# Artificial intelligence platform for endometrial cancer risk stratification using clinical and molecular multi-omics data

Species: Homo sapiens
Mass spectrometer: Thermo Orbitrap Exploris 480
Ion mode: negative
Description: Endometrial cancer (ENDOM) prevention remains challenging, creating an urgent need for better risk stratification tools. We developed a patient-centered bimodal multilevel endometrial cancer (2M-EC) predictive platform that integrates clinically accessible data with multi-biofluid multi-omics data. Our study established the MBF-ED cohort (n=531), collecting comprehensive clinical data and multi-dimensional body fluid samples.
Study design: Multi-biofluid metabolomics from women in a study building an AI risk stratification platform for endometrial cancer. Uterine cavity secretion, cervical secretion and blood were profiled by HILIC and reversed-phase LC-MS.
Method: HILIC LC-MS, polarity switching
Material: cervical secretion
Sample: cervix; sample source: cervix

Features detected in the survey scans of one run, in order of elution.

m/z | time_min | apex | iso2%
701.514 | 3.60 | 3.3e5 | -
200.093 | 3.60 | 2.9e5 | -
699.497 | 3.60 | 2.8e5 | -
226.072 | 3.60 | 2.7e5 | -
285.207 | 3.60 | 2.5e5 | -
156.030 | 3.60 | 2.4e5 | -
220.002 | 3.60 | 2.4e5 | -
831.502 | 3.60 | 2.2e5 | -
164.072 | 3.60 | 2.2e5 | -
97.030 | 3.60 | 2.0e5 | -
202.072 | 3.60 | 2.0e5 | -
224.166 | 3.60 | 1.8e5 | -
95.729 | 3.60 | 1.8e5 | -
111.045 | 3.60 | 1.7e5 | -
95.505 | 3.60 | 1.7e5 | -
549.104 | 3.60 | 1.5e5 | -
92.025 | 3.60 | 1.5e5 | -
789.362 | 3.60 | 1.4e5 | -
788.544 | 3.61 | 2.7e6 | 14
154.051 | 3.61 | 2.6e6 | -
786.529 | 3.61 | 2.0e6 | -
110.061 | 3.61 | 1.3e6 | -
184.062 | 3.61 | 1.1e6 | -
152.072 | 3.61 | 9.0e5 | -
124.040 | 3.61 | 7.0e5 | -
82.030 | 3.61 | 6.4e5 | -
361.126 | 3.61 | 6.2e5 | -
409.236 | 3.61 | 5.7e5 | -
166.051 | 3.61 | 4.3e5 | -
531.306 | 3.61 | 4.1e5 | -
552.309 | 3.61 | 3.7e5 | -
491.239 | 3.61 | 3.4e5 | -
450.299 | 3.61 | 3.3e5 | -
784.513 | 3.61 | 3.3e5 | -
131.071 | 3.61 | 3.2e5 | -
160.008 | 3.61 | 3.1e5 | -
593.358 | 3.61 | 2.9e5 | -
608.393 | 3.61 | 2.7e5 | -
136.040 | 3.61 | 2.5e5 | -
269.151 | 3.61 | 2.5e5 | -
122.025 | 3.61 | 2.4e5 | -
157.123 | 3.61 | 2.2e5 | -
347.110 | 3.61 | 1.9e5 | -
210.017 | 3.61 | 1.8e5 | -
576.440 | 3.61 | 1.8e5 | -
182.082 | 3.61 | 1.6e5 | -
112.040 | 3.62 | 3.3e5 | -
226.109 | 3.62 | 2.6e5 | -
300.059 | 3.62 | 2.2e5 | -
327.230 | 3.62 | 2.1e5 | -
495.273 | 3.62 | 1.8e5 | -
503.300 | 3.62 | 1.8e5 | -
379.099 | 3.62 | 1.7e5 | -
758.498 | 3.62 | 1.5e5 | -
167.046 | 3.62 | 1.4e5 | -
602.347 | 3.63 | 1.2e6 | 19
760.513 | 3.63 | 3.8e5 | -
457.267 | 3.63 | 2.7e5 | -
249.098 | 3.63 | 1.8e5 | -
514.325 | 3.63 | 1.8e5 | -
321.136 | 3.63 | 1.7e5 | -
126.056 | 3.63 | 1.6e5 | -
229.156 | 3.64 | 9.2e5 | -
284.268 | 3.64 | 7.0e5 | -
342.019 | 3.64 | 6.6e5 | -
558.334 | 3.64 | 6.1e5 | 34
626.346 | 3.64 | 3.9e5 | -
585.353 | 3.64 | 2.3e5 | -
494.243 | 3.64 | 2.2e5 | -
218.103 | 3.64 | 2.0e5 | -
463.283 | 3.64 | 1.6e5 | -
264.098 | 3.64 | 1.5e5 | -
179.108 | 3.64 | 1.5e5 | -
443.288 | 3.64 | 1.4e5 | -
528.310 | 3.65 | 1.2e6 | -
344.017 | 3.65 | 7.1e5 | -
171.139 | 3.65 | 5.4e5 | -
556.318 | 3.65 | 3.0e5 | -
530.325 | 3.65 | 3.0e5 | -
423.108 | 3.65 | 2.7e5 | -
664.381 | 3.65 | 2.5e5 | -
302.072 | 3.65 | 2.0e5 | -
518.287 | 3.65 | 1.9e5 | -
519.271 | 3.65 | 1.5e5 | -
568.362 | 3.67 | 3.9e5 | -
105.019 | 3.67 | 2.5e5 | -
142.066 | 3.68 | 1.2e6 | -
186.056 | 3.68 | 8.7e5 | -
169.123 | 3.68 | 3.3e5 | -
386.076 | 3.68 | 2.5e5 | -
155.083 | 3.68 | 1.5e5 | -
433.237 | 3.68 | 1.4e5 | -
530.302 | 3.69 | 1.2e6 | -
557.321 | 3.69 | 5.4e5 | -
494.326 | 3.69 | 3.6e5 | -
247.112 | 3.69 | 1.8e5 | -
440.141 | 3.69 | 1.6e5 | -
229.120 | 3.69 | 1.6e5 | -
94.030 | 3.69 | 1.5e5 | -
566.346 | 3.69 | 1.5e5 | -
